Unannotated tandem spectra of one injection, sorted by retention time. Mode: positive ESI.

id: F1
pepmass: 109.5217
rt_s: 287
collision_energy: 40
# peak_mz	int %
77.999	18
79.018	4
86.006	5
87.004	100
88.004	8
96.009	10
97.009	3
//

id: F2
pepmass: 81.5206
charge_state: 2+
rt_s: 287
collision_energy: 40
# peak_mz	int %
50.516	2
53.003	29
55.055	20
56.965	22
58.505	7
59.521	5
61.584	3
67.510	12
69.931	3
71.029	34
79.054	4
83.049	13
83.060	31
84.081	100
85.084	3
91.631	3
102.879	3
119.973	3
162.894	3
//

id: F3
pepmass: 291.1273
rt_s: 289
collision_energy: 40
# peak_mz	int %
70.037	2
71.040	3
72.044	5
73.047	3
98.070	2
123.054	3
124.058	5
125.061	28
126.064	85
127.068	100
145.078	2
//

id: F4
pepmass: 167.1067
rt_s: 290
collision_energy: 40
# peak_mz	int %
84.960	100
102.970	5
109.065	3
120.081	36
121.084	17
122.088	4
148.112	4
151.122	2
152.125	2
//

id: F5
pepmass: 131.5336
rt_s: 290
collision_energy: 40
# peak_mz	int %
57.070	2
70.065	2
72.937	8
74.096	4
77.999	17
79.018	2
84.044	4
84.081	2
86.006	3
86.079	3
86.096	18
87.004	100
87.100	4
88.004	23
89.002	10
90.948	3
96.009	8
97.010	11
98.007	5
108.028	2
113.964	25
115.964	3
//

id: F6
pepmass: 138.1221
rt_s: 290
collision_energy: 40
# peak_mz	int %
56.943	2
56.965	29
72.937	4
74.096	6
81.034	2
90.110	9
91.054	3
91.113	42
92.049	4
92.058	2
93.070	3
97.065	5
97.991	3
98.984	2
110.096	4
111.081	2
113.964	3
116.972	6
120.044	100
121.040	21
121.048	37
121.088	3
122.051	5
136.062	5
136.113	2
//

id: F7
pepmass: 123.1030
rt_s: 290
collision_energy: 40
# peak_mz	int %
56.965	23
61.008	4
70.013	40
76.094	4
79.018	100
81.014	2
88.023	42
100.041	4
109.047	3
121.048	3
123.103	6
//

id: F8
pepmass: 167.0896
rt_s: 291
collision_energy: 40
# peak_mz	int %
84.960	100
102.970	5
109.065	3
120.081	34
121.084	16
122.087	3
123.081	2
125.986	2
148.112	3
152.126	3
//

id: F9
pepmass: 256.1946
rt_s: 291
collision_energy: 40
# peak_mz	int %
63.091	3
87.063	2
88.038	16
88.066	11
89.042	100
104.107	6
106.076	4
194.111	4
//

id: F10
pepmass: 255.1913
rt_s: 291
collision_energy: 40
# peak_mz	int %
61.075	2
63.091	3
87.063	3
88.038	20
88.066	10
89.042	100
106.076	4
194.111	4
//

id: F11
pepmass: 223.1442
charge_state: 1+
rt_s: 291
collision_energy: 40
# peak_mz	int %
72.937	22
88.932	3
89.940	2
90.948	8
99.948	2
102.948	3
104.107	2
113.964	20
120.044	12
121.048	4
130.966	4
131.974	4
137.964	2
141.959	16
148.977	3
153.959	3
155.975	15
159.946	4
159.969	7
164.071	100
165.074	49
166.077	6
176.981	7
177.956	8
199.996	2
//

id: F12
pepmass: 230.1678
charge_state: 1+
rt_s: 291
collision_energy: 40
# peak_mz	int %
72.081	4
84.081	2
100.112	2
101.115	2
114.091	5
115.095	4
120.044	2
121.048	2
126.064	5
127.068	12
127.076	3
130.086	3
131.090	2
166.077	15
167.081	16
168.084	4
169.087	4
170.091	34
171.094	100
172.097	11
//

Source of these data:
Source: Caenorhabditis elegans
Extract: Unfractionated
Treatment: heat shock
Method: positive mode
Data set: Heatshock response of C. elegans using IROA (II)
